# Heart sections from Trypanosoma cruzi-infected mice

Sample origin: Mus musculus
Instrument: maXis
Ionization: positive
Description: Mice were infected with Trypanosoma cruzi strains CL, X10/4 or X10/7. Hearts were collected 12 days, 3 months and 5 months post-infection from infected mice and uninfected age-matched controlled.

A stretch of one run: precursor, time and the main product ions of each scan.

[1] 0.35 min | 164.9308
91.055 92
92.055 60
93.070 53
103.052 113
120.080 125
164.931 999

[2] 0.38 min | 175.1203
82.933 145
86.991 153
105.003 120
112.088 231
116.073 619
128.031 103
130.097 503
134.017 111
158.093 50
175.121 999

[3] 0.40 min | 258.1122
80.948 649
82.945 277
84.080 65
86.098 580
98.984 498
104.108 414
105.112 85
116.071 38
116.995 28
123.056 50
125.001 999
127.852 33
130.052 37
135.004 26
138.906 27
143.009 48
144.143 34
164.890 44
164.932 392
182.964 29
184.075 398
186.916 42
198.977 42
200.042 26
216.989 33
221.038 28
222.891 115
258.111 237

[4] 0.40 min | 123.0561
80.050 399
80.949 29
96.045 126
123.057 999

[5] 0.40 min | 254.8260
80.048 26
80.949 999
82.945 72
86.098 100
98.061 40
98.984 158
104.108 198
106.028 42
112.895 22
116.996 39
123.036 33
123.057 116
124.059 37
125.001 217
143.011 33
149.995 30
162.052 27
164.927 42
184.074 66
189.003 23
219.086 30

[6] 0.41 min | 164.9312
91.057 64
93.071 29
95.052 39
103.056 234
107.050 29
119.075 17
120.081 999
121.088 101
123.043 32
124.930 22
131.051 28
164.931 486

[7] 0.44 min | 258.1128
80.044 18
80.949 251
82.946 96
86.097 683
87.097 18
98.986 350
104.108 460
112.112 17
119.052 17
123.059 22
124.040 14
125.001 999
126.003 29
127.039 15
140.909 18
143.016 24
144.138 14
153.021 16
157.975 15
162.060 17
164.932 214
166.065 75
167.994 17
184.075 271
185.077 23
198.867 19
198.972 16
258.111 234

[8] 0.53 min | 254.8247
80.948 567
82.944 63
86.097 842
98.985 351
100.075 45
104.108 539
116.993 50
123.055 192
124.058 41
124.938 36
125.000 999
132.984 36
137.042 53
143.011 53
164.929 107
166.058 57
184.072 253
184.931 36
238.059 47

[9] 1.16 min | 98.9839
80.976 163
98.984 999

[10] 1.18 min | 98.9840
80.972 133
98.985 999

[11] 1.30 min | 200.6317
80.949 78
84.081 999
90.946 274
96.986 149
126.963 94
127.050 129
128.954 98
136.085 102
138.988 129
140.126 59
140.998 172
146.885 67

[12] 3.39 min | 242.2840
79.052 162
240.028 85
242.287 999

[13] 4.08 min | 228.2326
83.048 69
84.080 350
92.946 50
110.089 85
118.969 154
119.977 120
125.095 95
132.998 104
153.002 88
165.101 66
183.083 107
228.234 999

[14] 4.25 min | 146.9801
82.936 77
86.102 183
100.947 91
105.068 102
123.964 999

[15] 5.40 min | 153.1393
125.105 228
135.058 70
137.091 72
153.141 999

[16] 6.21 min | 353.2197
79.053 71
81.068 102
85.048 108
98.973 63
101.043 91
107.062 94
120.079 83
123.092 68
124.089 85
132.998 125
141.110 94
148.086 845
155.061 105
172.092 88
185.940 102
189.113 222
192.111 74
202.985 88
212.154 111
215.112 80
230.142 999
231.117 74
233.104 88
233.143 83
269.223 97
300.094 102
328.087 85
349.864 63

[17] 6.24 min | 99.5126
79.001 149
92.947 140
97.010 999
98.005 252

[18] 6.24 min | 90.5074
74.934 451
83.933 419
85.501 999
88.004 564

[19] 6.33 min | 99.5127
78.998 273
79.998 229
87.006 628
88.006 322
88.999 153
90.004 240
92.947 371
94.945 197
97.009 999
98.006 229

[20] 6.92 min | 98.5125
84.002 320
87.003 999
90.947 941
95.012 310
95.981 126
96.009 979

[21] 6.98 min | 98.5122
74.995 56
81.936 160
86.018 136
87.004 999
88.951 169
96.008 174

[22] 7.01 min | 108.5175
87.006 754
90.947 82
95.008 104
96.011 999
97.007 110
97.885 73
106.016 93
